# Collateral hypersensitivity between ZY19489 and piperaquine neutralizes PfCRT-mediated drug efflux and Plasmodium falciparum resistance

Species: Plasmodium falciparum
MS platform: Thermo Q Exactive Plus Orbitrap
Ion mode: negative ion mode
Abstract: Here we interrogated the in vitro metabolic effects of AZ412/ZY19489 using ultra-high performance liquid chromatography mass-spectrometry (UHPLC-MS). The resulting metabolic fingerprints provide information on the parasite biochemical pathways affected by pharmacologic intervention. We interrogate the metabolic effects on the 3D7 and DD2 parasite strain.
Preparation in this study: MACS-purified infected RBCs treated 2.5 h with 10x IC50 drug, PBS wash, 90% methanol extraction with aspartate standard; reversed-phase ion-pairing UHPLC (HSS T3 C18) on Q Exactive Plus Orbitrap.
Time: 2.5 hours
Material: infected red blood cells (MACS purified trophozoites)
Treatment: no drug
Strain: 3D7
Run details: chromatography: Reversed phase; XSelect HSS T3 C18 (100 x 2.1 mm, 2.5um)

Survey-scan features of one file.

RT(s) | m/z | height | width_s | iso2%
860 | 474.035 | 1.9e5 | 7 | -
860 | 650.000 | 5.6e4 | 6 | -
861 | 266.939 | 5.9e4 | 4 | -
861 | 174.981 | 9.1e4 | 13 | -
861 | 176.926 | 6.9e4 | 5 | -
862 | 173.010 | 1.0e5 | 6 | -
863 | 334.959 | 2.4e5 | 4 | -
863 | 518.904 | 9.8e4 | 5 | -
863 | 112.041 | 6.7e4 | 8 | -
863 | 192.972 | 1.3e5 | 6 | -
864 | 279.107 | 1.6e5 | 10 | -
864 | 174.940 | 7.9e4 | 3 | -
864 | 278.111 | 7.5e4 | 9 | -
865 | 174.961 | 1.6e5 | 16 | -
865 | 203.057 | 1.2e5 | 11 | -
866 | 219.088 | 8.5e4 | 4 | -
866 | 260.151 | 1.2e5 | 38 | -
867 | 200.130 | 1.2e5 | 16 | -
867 | 156.067 | 6.6e4 | 23 | -
867 | 246.135 | 5.8e4 | 69 | -
867 | 268.193 | 5.4e4 | 16 | -
867 | 189.077 | 1.3e5 | 9 | -
867 | 185.082 | 1.0e5 | 17 | -
867 | 174.974 | 6.4e4 | 4 | -
869 | 171.067 | 5.0e5 | 7 | -
869 | 601.988 | 4.8e5 | 6 | 4
869 | 777.953 | 6.5e4 | 5 | -
870 | 276.989 | 4.9e5 | 5 | -
870 | 211.098 | 1.1e5 | 7 | -
871 | 161.082 | 3.1e5 | 7 | -
871 | 160.936 | 1.2e5 | 63 | -
872 | 303.084 | 7.5e4 | 5 | -
872 | 191.093 | 2.7e5 | 18 | -
873 | 281.123 | 7.2e4 | 7 | -
874 | 664.120 | 9.4e4 | 7 | -
874 | 340.214 | 7.6e4 | 25 | -
875 | 304.080 | 8.3e4 | 6 | -
875 | 251.112 | 1.5e5 | 9 | -
875 | 259.098 | 1.4e5 | 8 | -
875 | 261.096 | 1.0e5 | 14 | -
875 | 258.102 | 9.2e4 | 8 | -
876 | 189.094 | 2.9e5 | 8 | -
876 | 317.100 | 5.6e4 | 6 | -
876 | 188.098 | 7.4e4 | 8 | -
876 | 250.116 | 6.9e4 | 10 | -
878 | 199.062 | 9.6e4 | 7 | -
878 | 165.039 | 5.5e4 | 17 | -
879 | 286.240 | 5.0e5 | 10 | -
879 | 196.977 | 1.3e5 | 6 | -
881 | 401.340 | 8.8e4 | 42 | -
881 | 215.177 | 6.8e4 | 27 | -
881 | 415.356 | 2.7e5 | 11 | -
881 | 377.137 | 6.8e4 | 6 | -
883 | 422.089 | 4.7e5 | 6 | 4
883 | 158.083 | 1.1e5 | 17 | -
883 | 416.359 | 6.5e4 | 11 | -
884 | 305.046 | 2.7e5 | 6 | -
884 | 233.104 | 2.6e5 | 41 | -
884 | 157.051 | 1.2e5 | 7 | -
884 | 228.125 | 1.1e5 | 9 | -
884 | 112.986 | 8.2e4 | 75 | -
885 | 182.989 | 1.6e5 | 24 | -
885 | 272.115 | 1.4e5 | 7 | -
885 | 303.084 | 1.1e5 | 6 | -
885 | 268.120 | 5.4e5 | 7 | -
886 | 211.098 | 1.7e5 | 9 | -
887 | 169.049 | 6.0e4 | 71 | -
887 | 219.088 | 1.1e5 | 64 | -
889 | 155.002 | 1.0e5 | 82 | -
889 | 205.072 | 9.0e4 | 7 | -
889 | 174.961 | 7.1e4 | 19 | -
891 | 355.262 | 2.1e5 | 10 | -
891 | 191.093 | 1.9e5 | 9 | -
892 | 226.146 | 5.4e5 | 86 | -
892 | 198.078 | 4.0e5 | 7 | -
892 | 179.015 | 8.1e4 | 30 | -
892 | 292.178 | 5.4e4 | 18 | -
892 | 178.019 | 6.0e4 | 29 | -
893 | 457.604 | 6.3e4 | 6 | -
893 | 344.136 | 8.0e4 | 6 | -
893 | 163.062 | 7.1e4 | 7 | -
893 | 495.082 | 6.9e4 | 7 | -
893 | 385.188 | 6.0e4 | 6 | -
894 | 333.112 | 2.1e5 | 5 | 31
894 | 481.086 | 1.0e5 | 7 | -
894 | 323.132 | 5.9e4 | 7 | -
895 | 208.135 | 4.0e5 | 9 | -
895 | 219.028 | 3.8e5 | 31 | -
895 | 172.099 | 3.1e5 | 35 | -
895 | 195.027 | 1.6e5 | 28 | -
895 | 150.024 | 1.0e5 | 30 | -
895 | 203.035 | 8.8e4 | 33 | -
895 | 226.997 | 8.0e4 | 5 | -
895 | 341.040 | 8.0e4 | 5 | -
895 | 165.039 | 6.9e4 | 47 | -
896 | 217.072 | 4.8e5 | 7 | -
896 | 220.027 | 1.2e5 | 32 | -
896 | 239.034 | 9.0e4 | 30 | -
896 | 202.039 | 7.0e4 | 30 | -
896 | 219.031 | 6.0e4 | 31 | -
896 | 270.136 | 5.6e4 | 16 | -
896 | 175.021 | 6.2e4 | 8 | -
897 | 260.046 | 7.0e4 | 31 | -
899 | 187.062 | 7.2e4 | 12 | -
899 | 302.162 | 6.6e4 | 40 | -
899 | 262.039 | 3.4e5 | 31 | -
899 | 224.057 | 7.4e4 | 6 | -
900 | 221.024 | 9.3e4 | 31 | -
900 | 304.178 | 9.1e4 | 19 | -
900 | 217.051 | 6.1e4 | 30 | -
900 | 221.027 | 5.7e4 | 27 | -
901 | 191.093 | 1.6e5 | 17 | -
901 | 151.023 | 9.2e4 | 43 | -
902 | 194.031 | 1.5e5 | 29 | -
902 | 244.156 | 1.1e5 | 18 | -
902 | 169.087 | 1.5e5 | 23 | -
902 | 174.025 | 6.3e4 | 28 | -
902 | 175.021 | 6.0e4 | 3 | -
904 | 333.112 | 2.6e5 | 7 | 31
904 | 344.136 | 9.9e4 | 7 | -
904 | 385.188 | 9.0e4 | 6 | -
904 | 131.014 | 7.8e4 | 29 | -
904 | 323.132 | 7.5e4 | 7 | -
904 | 123.625 | 6.1e4 | 7 | -
904 | 275.151 | 5.7e4 | 76 | -
904 | 218.032 | 4.6e5 | 31 | -
904 | 217.035 | 2.3e5 | 32 | -
904 | 261.042 | 2.2e5 | 31 | -
904 | 151.020 | 1.3e5 | 49 | -
904 | 163.062 | 1.1e5 | 7 | -
904 | 481.086 | 1.0e5 | 7 | -
904 | 203.035 | 9.7e4 | 10 | -
904 | 369.591 | 8.0e4 | 4 | -
904 | 495.082 | 7.9e4 | 7 | -
904 | 284.115 | 7.1e4 | 6 | -
904 | 202.109 | 5.8e4 | 8 | -
905 | 203.110 | 4.9e5 | 2 | -
905 | 263.035 | 2.4e5 | 32 | -
905 | 238.038 | 1.0e5 | 31 | -
905 | 216.039 | 5.7e4 | 29 | -
906 | 129.056 | 2.1e5 | 22 | -
906 | 306.046 | 7.0e4 | 34 | -
906 | 230.140 | 5.4e4 | 30 | -
907 | 286.240 | 5.1e5 | 8 | -
908 | 289.167 | 1.5e5 | 54 | -
908 | 293.120 | 5.7e4 | 7 | -
909 | 317.121 | 1.8e5 | 8 | -
909 | 271.121 | 1.6e5 | 8 | -
909 | 286.133 | 8.2e4 | 7 | -
909 | 263.135 | 5.9e4 | 8 | -
910 | 264.132 | 4.5e5 | 9 | 20
910 | 316.125 | 1.7e5 | 7 | -
910 | 326.203 | 1.6e5 | 5 | -
910 | 357.050 | 1.4e5 | 7 | -
910 | 287.130 | 1.0e5 | 8 | -
910 | 217.126 | 8.0e4 | 8 | -
910 | 358.225 | 7.9e4 | 11 | -
910 | 315.128 | 6.6e4 | 7 | -
910 | 341.196 | 6.0e4 | 5 | -
910 | 389.275 | 5.9e4 | 9 | -
910 | 320.063 | 4.5e5 | 6 | -
910 | 202.114 | 4.3e5 | 9 | 41
910 | 246.121 | 2.9e5 | 8 | 23
910 | 241.106 | 2.9e5 | 7 | -
910 | 263.112 | 8.8e4 | 14 | -
910 | 245.121 | 7.4e4 | 10 | -
910 | 221.121 | 7.4e4 | 7 | -
910 | 333.193 | 7.0e4 | 8 | -
910 | 392.267 | 6.9e4 | 8 | -
910 | 185.100 | 6.4e4 | 9 | -
911 | 261.096 | 1.0e5 | 9 | -
911 | 224.130 | 8.6e4 | 25 | -
911 | 260.100 | 6.2e4 | 8 | -
912 | 388.272 | 2.4e5 | 10 | -
913 | 159.107 | 1.4e5 | 11 | -
914 | 214.146 | 9.8e4 | 27 | -
914 | 258.135 | 7.8e4 | 30 | -
915 | 345.277 | 2.1e5 | 9 | -
915 | 275.170 | 6.8e4 | 26 | -
915 | 242.213 | 6.5e4 | 14 | -
915 | 169.062 | 6.4e4 | 8 | -
915 | 143.108 | 2.7e5 | 13 | -
915 | 203.093 | 6.2e4 | 20 | -
916 | 170.119 | 3.6e5 | 57 | -
916 | 198.114 | 1.7e5 | 36 | -
916 | 231.088 | 1.2e5 | 5 | -
916 | 242.141 | 1.2e5 | 33 | -
916 | 264.138 | 1.0e5 | 20 | -
916 | 186.078 | 8.3e4 | 15 | -
916 | 284.224 | 7.2e4 | 13 | -
916 | 450.084 | 6.4e4 | 5 | -
916 | 411.146 | 5.7e4 | 8 | -
917 | 130.945 | 1.9e5 | 17 | -
917 | 455.230 | 1.4e5 | 6 | -
917 | 127.002 | 6.9e4 | 65 | -
917 | 453.214 | 6.6e4 | 6 | -
917 | 387.167 | 5.4e4 | 6 | -
917 | 385.188 | 3.3e5 | 6 | -
917 | 344.136 | 3.2e5 | 6 | -
917 | 337.148 | 7.6e4 | 6 | -
917 | 401.183 | 7.4e4 | 6 | -
917 | 123.016 | 5.9e4 | 6 | -
918 | 481.086 | 4.5e5 | 6 | -
918 | 123.625 | 3.1e5 | 6 | -
918 | 323.132 | 2.5e5 | 7 | -
918 | 495.082 | 1.5e5 | 9 | -
918 | 439.160 | 1.4e5 | 6 | -
918 | 360.131 | 1.3e5 | 6 | -
918 | 603.263 | 1.1e5 | 5 | -
918 | 480.089 | 9.9e4 | 6 | -
918 | 793.225 | 6.8e4 | 5 | -
918 | 163.062 | 6.6e4 | 6 | -
918 | 171.013 | 5.8e4 | 6 | -
918 | 322.135 | 6.9e4 | 7 | -
918 | 313.184 | 5.9e4 | 6 | -
919 | 305.198 | 1.0e5 | 6 | -
919 | 250.116 | 2.3e5 | 9 | -
919 | 258.102 | 1.2e5 | 6 | -
919 | 374.256 | 9.2e4 | 8 | -
919 | 215.093 | 8.9e4 | 6 | -
919 | 243.172 | 8.4e4 | 21 | -
919 | 232.105 | 7.8e4 | 7 | -
919 | 304.554 | 6.3e4 | 6 | -
919 | 188.098 | 6.3e4 | 8 | -
919 | 291.182 | 5.6e4 | 5 | -
919 | 235.097 | 5.5e4 | 6 | -
920 | 251.112 | 4.3e5 | 9 | -
920 | 442.210 | 2.7e5 | 4 | -
920 | 189.094 | 2.7e5 | 8 | -
920 | 259.098 | 1.6e5 | 6 | -
920 | 153.016 | 9.6e4 | 18 | -
920 | 227.091 | 8.9e4 | 9 | -
920 | 471.225 | 8.3e4 | 5 | -
920 | 357.147 | 8.2e4 | 2 | -
921 | 610.115 | 4.0e5 | 6 | 8
921 | 197.082 | 5.5e4 | 15 | -
922 | 186.114 | 2.2e5 | 14 | -
922 | 261.135 | 8.8e4 | 7 | -
922 | 226.070 | 5.6e4 | 7 | -
922 | 171.103 | 5.0e5 | 105 | -
922 | 225.114 | 4.4e5 | 7 | -
922 | 143.072 | 4.3e5 | 82 | 25
922 | 279.107 | 2.0e5 | 7 | -
922 | 278.111 | 9.7e4 | 7 | -
922 | 204.125 | 8.0e4 | 17 | -
922 | 258.208 | 5.6e4 | 10 | -
924 | 657.944 | 1.4e5 | 7 | -
924 | 290.198 | 7.1e4 | 14 | -
925 | 188.093 | 1.5e5 | 7 | -
925 | 359.126 | 6.2e4 | 5 | -
925 | 168.103 | 1.9e5 | 9 | -
925 | 503.961 | 1.3e5 | 7 | -
925 | 302.198 | 5.9e4 | 18 | -
926 | 465.984 | 3.2e5 | 6 | -
927 | 399.324 | 1.2e5 | 8 | -
927 | 354.924 | 5.4e4 | 8 | -
927 | 579.029 | 2.0e5 | 7 | -
927 | 189.077 | 1.5e5 | 7 | -
927 | 227.130 | 1.1e5 | 7 | -
927 | 281.123 | 8.6e4 | 5 | -
927 | 328.250 | 7.6e4 | 9 | -
928 | 276.107 | 9.0e4 | 5 | -
928 | 152.020 | 7.4e4 | 18 | -
928 | 354.985 | 6.1e4 | 5 | -
929 | 163.062 | 1.8e5 | 4 | -
929 | 385.188 | 1.3e5 | 8 | -
929 | 142.088 | 9.5e4 | 7 | -
929 | 443.230 | 9.1e4 | 8 | -
929 | 627.124 | 9.1e4 | 7 | -
929 | 480.089 | 6.7e4 | 7 | -
929 | 202.988 | 5.9e4 | 63 | -
930 | 439.160 | 8.9e4 | 6 | -
930 | 202.109 | 8.1e4 | 9 | -
930 | 274.167 | 5.2e5 | 30 | -
930 | 481.086 | 2.6e5 | 6 | -
930 | 323.132 | 1.6e5 | 8 | 19
930 | 697.950 | 1.1e5 | 6 | -
930 | 409.560 | 8.6e4 | 4 | -
930 | 360.131 | 8.3e4 | 9 | -
930 | 174.954 | 6.3e4 | 3 | -
931 | 344.136 | 1.8e5 | 7 | -
931 | 457.246 | 1.5e5 | 8 | -
931 | 495.082 | 1.2e5 | 8 | -
931 | 305.161 | 1.1e5 | 6 | -
931 | 337.148 | 8.8e4 | 6 | -
931 | 374.927 | 8.1e4 | 6 | -
931 | 543.967 | 1.5e5 | 6 | -
931 | 603.263 | 1.4e5 | 6 | -
932 | 506.974 | 1.4e5 | 5 | -
932 | 595.278 | 8.2e4 | 6 | -
934 | 388.946 | 3.7e5 | 6 | 3
934 | 504.945 | 2.0e5 | 8 | -
934 | 411.146 | 9.4e4 | 10 | -
934 | 571.081 | 8.1e4 | 5 | -
934 | 787.945 | 6.8e4 | 5 | -
934 | 638.033 | 6.5e4 | 6 | -
934 | 410.150 | 7.0e4 | 11 | -
934 | 770.905 | 6.6e4 | 6 | -
934 | 508.978 | 5.9e4 | 8 | -
934 | 534.198 | 5.7e4 | 7 | -
935 | 658.927 | 2.5e5 | 7 | 7
935 | 402.996 | 1.0e5 | 6 | -
935 | 300.219 | 8.4e4 | 8 | -
935 | 462.899 | 1.5e5 | 8 | -
935 | 362.921 | 1.0e5 | 7 | -
935 | 706.877 | 9.9e4 | 5 | -
935 | 387.167 | 5.5e4 | 9 | -
935 | 616.882 | 5.5e4 | 7 | -
936 | 552.895 | 2.3e5 | 6 | 7
936 | 290.949 | 8.6e4 | 6 | -
937 | 448.903 | 5.9e4 | 8 | -
937 | 264.997 | 5.6e4 | 5 | -
939 | 400.946 | 2.2e5 | 6 | -
940 | 771.950 | 5.1e5 | 5 | 5
940 | 303.193 | 3.0e5 | 9 | -
940 | 286.167 | 1.4e5 | 14 | -
940 | 784.152 | 6.5e4 | 6 | -
941 | 306.193 | 6.9e4 | 13 | -
941 | 350.181 | 6.6e4 | 6 | -
941 | 371.539 | 6.6e4 | 7 | -
942 | 646.884 | 5.7e4 | 6 | -
942 | 778.462 | 5.6e4 | 5 | -
942 | 603.958 | 3.4e5 | 7 | 6
942 | 524.963 | 1.8e5 | 6 | -
942 | 531.985 | 5.4e4 | 7 | -
943 | 621.931 | 8.3e4 | 7 | 28
943 | 513.975 | 6.3e4 | 7 | -
944 | 734.866 | 3.2e5 | 8 | -
944 | 282.148 | 2.0e5 | 10 | 31
944 | 703.937 | 1.5e5 | 9 | 5
944 | 620.428 | 1.5e5 | 6 | -
944 | 366.929 | 1.4e5 | 7 | -
945 | 489.995 | 4.4e5 | 7 | 3
946 | 357.277 | 7.6e4 | 11 | -
947 | 360.183 | 6.3e4 | 11 | -
949 | 373.152 | 1.5e5 | 7 | -
949 | 313.130 | 1.4e5 | 8 | -
951 | 411.397 | 8.0e4 | 10 | -
951 | 300.255 | 1.5e5 | 10 | -
953 | 343.141 | 1.8e5 | 7 | -
956 | 392.265 | 1.6e5 | 8 | -
956 | 391.269 | 7.6e4 | 8 | 34
956 | 275.070 | 6.0e4 | 7 | -
957 | 401.340 | 6.2e4 | 34 | -
959 | 415.356 | 1.7e5 | 19 | 4
961 | 652.213 | 1.1e5 | 7 | 6
962 | 301.251 | 1.4e5 | 10 | -
962 | 361.272 | 7.8e4 | 10 | -
962 | 256.229 | 2.2e5 | 8 | -
965 | 411.146 | 1.6e5 | 8 | 10
965 | 481.086 | 7.7e4 | 7 | -
965 | 495.082 | 7.2e4 | 7 | -
966 | 333.112 | 2.1e5 | 6 | 31
966 | 323.132 | 9.8e4 | 7 | 13
966 | 410.150 | 1.2e5 | 8 | 19
967 | 371.061 | 2.1e5 | 6 | 5
967 | 272.115 | 8.4e4 | 6 | -
971 | 348.150 | 9.3e4 | 14 | -
974 | 272.151 | 7.1e4 | 10 | -
975 | 260.188 | 9.6e4 | 22 | -
975 | 399.324 | 1.9e5 | 14 | -
975 | 270.208 | 1.6e5 | 9 | -
975 | 385.309 | 1.2e5 | 10 | -
977 | 254.213 | 1.0e5 | 7 | -
977 | 594.007 | 1.0e5 | 8 | -
977 | 356.209 | 8.8e4 | 12 | -
978 | 262.039 | 5.0e5 | 39 | -
978 | 263.035 | 3.4e5 | 39 | -
978 | 261.043 | 3.1e5 | 41 | -
978 | 268.229 | 7.9e4 | 9 | -
979 | 475.356 | 9.6e4 | 6 | -
979 | 382.225 | 8.0e4 | 6 | -
980 | 293.081 | 2.6e5 | 5 | -
980 | 350.199 | 1.0e5 | 5 | -
981 | 364.214 | 1.6e5 | 6 | -
981 | 292.139 | 8.4e4 | 7 | -
981 | 332.992 | 6.6e4 | 7 | -
981 | 293.035 | 6.3e4 | 7 | -
982 | 298.240 | 7.7e4 | 10 | -
983 | 535.086 | 1.0e5 | 7 | -
983 | 284.224 | 7.6e4 | 11 | -
984 | 263.112 | 6.5e4 | 7 | -
985 | 415.319 | 7.2e4 | 13 | -
985 | 299.235 | 6.3e4 | 10 | -
986 | 397.309 | 1.2e5 | 10 | -
990 | 388.272 | 1.4e5 | 10 | -
990 | 316.125 | 1.2e5 | 9 | 10
990 | 357.050 | 1.1e5 | 8 | -
990 | 341.196 | 9.7e4 | 5 | -
990 | 250.182 | 7.1e4 | 9 | -
990 | 327.200 | 2.2e5 | 6 | -
990 | 271.121 | 7.6e4 | 9 | 34
991 | 273.114 | 4.2e5 | 9 | 7
991 | 272.118 | 3.1e5 | 9 | 12
991 | 264.132 | 3.0e5 | 10 | 20
991 | 317.121 | 1.1e5 | 9 | -
991 | 432.262 | 8.4e4 | 7 | -
991 | 287.130 | 7.3e4 | 9 | -
992 | 517.424 | 1.7e5 | 7 | 5
992 | 286.133 | 5.5e4 | 9 | -
